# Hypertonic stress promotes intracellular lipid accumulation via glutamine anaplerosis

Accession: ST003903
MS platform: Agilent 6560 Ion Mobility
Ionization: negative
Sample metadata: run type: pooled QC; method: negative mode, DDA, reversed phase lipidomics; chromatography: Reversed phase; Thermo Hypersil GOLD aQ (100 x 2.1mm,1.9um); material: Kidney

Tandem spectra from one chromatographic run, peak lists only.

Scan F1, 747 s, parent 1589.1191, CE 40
strong (>30%): 885.5486 886.5519
medium (5-30%): 887.5481
weak (<5%): 241.0031 420.2705 611.0152 721.6062 776.5355 782.6390 836.5161 858.5706 885.6421 885.6982 885.9240 886.6578 886.7691 887.0027 887.1343 887.4670 887.6823 1155.0212 1480.2325

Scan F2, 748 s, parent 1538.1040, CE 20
strong (>30%): 835.5322 1538.1061
medium (5-30%): 688.5463 747.5666 748.5543 772.5266 790.5400 799.5273 800.5517 804.5756 835.7421 836.5280 837.5331 935.6526
weak (<5%): 747.5037 779.5596 803.5507 834.5319 836.8080 837.6218 1339.0715 1521.0537

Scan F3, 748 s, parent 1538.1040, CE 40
strong (>30%): 835.5349
medium (5-30%): 253.2151 373.9739 687.5355 688.5527 800.5525 836.5380
weak (<5%): 254.2182 282.2457 579.3063 688.4747 718.5220 719.5190 744.5219 746.5081 748.5110 748.5638 766.5314 804.5569 834.5168 836.1478 1236.9210

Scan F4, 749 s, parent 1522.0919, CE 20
strong (>30%): 764.5264 782.6383 1522.0851
medium (5-30%): 147.7809 315.2047 723.6240 765.5239 765.5666 773.5051 783.6375 784.6306 801.5507 1391.0895 1504.0275
weak (<5%): 182.7455 740.5201 747.5150 763.0291 763.5236 786.7505 787.5397 802.5577

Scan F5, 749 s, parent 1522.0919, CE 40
strong (>30%): 764.5223
medium (5-30%): 303.2330 330.2499 722.6126 723.6172 765.5209 782.6429 783.6475
weak (<5%): 152.9954 253.2177 281.2415 282.2475 329.2477 714.4898 735.0283 742.4653 742.5419 773.5256 790.5413 1180.0078 1239.1469 1462.2502

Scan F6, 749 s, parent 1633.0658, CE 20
strong (>30%): 885.5514
medium (5-30%): 886.5558
weak (<5%): 177.7279 693.6948 716.5289 726.0838 859.5281 873.5495 885.3954 885.4701 885.8622 885.9854 886.0171 886.5122 886.8095 899.5809 1145.9713

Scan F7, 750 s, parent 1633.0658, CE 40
strong (>30%): 885.5493
medium (5-30%): 886.5520
weak (<5%): 142.6916 284.2112 405.0251 764.5192 862.5489 885.7415 886.6153 1064.1715

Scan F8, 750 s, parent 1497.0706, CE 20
strong (>30%): 764.5176 765.5218 1497.0638
medium (5-30%): 265.1479 281.2500 688.4833 689.4938 705.3691 738.5064 746.5126 747.5070 748.5181 765.4676 766.5258 793.5303 852.6006
weak (<5%): 259.2418 572.7043 765.6147 1130.7539 1177.1459 1417.1035

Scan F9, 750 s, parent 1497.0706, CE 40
strong (>30%): 303.2289 738.5101 764.5208 765.5316
medium (5-30%): 140.0118 253.2166 255.2328 281.2440 304.2338 327.2309 329.2399 478.2928 479.2672 483.2656 715.5068 739.5107 740.7427 746.5076 747.5115 748.5209 749.5248 766.5242

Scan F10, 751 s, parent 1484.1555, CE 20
strong (>30%): 746.5109 1484.1564
medium (5-30%): 141.8189 237.2939 327.2284 716.5178 734.5015 747.5247 747.5636 753.5449 765.5211 777.5435 782.6382 783.6329 1253.0623 1307.5914
weak (<5%): 120.8964 724.6219 750.5241 778.5497 784.6460 1285.9568

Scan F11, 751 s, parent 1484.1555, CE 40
strong (>30%): 746.5134
medium (5-30%): 253.2159 327.2327 687.5518 721.6138 722.6142 747.5181 782.6213
weak (<5%): 689.4974 690.4923 700.5645 714.5049 717.5223 723.5563 736.6398 746.4387 748.1700 778.5544 800.5668 869.9680 885.5631 1484.1488

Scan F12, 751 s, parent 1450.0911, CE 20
strong (>30%): 747.5617 1450.0819
medium (5-30%): 327.2373 687.5399 746.5140 747.5161 748.5120 1035.4764 1446.4673
weak (<5%): 685.3732 689.4948 690.5383 714.5048 716.2776 743.0135 748.5583 749.5366 995.0139 1305.0875 1391.1084 1430.2571 1448.5549
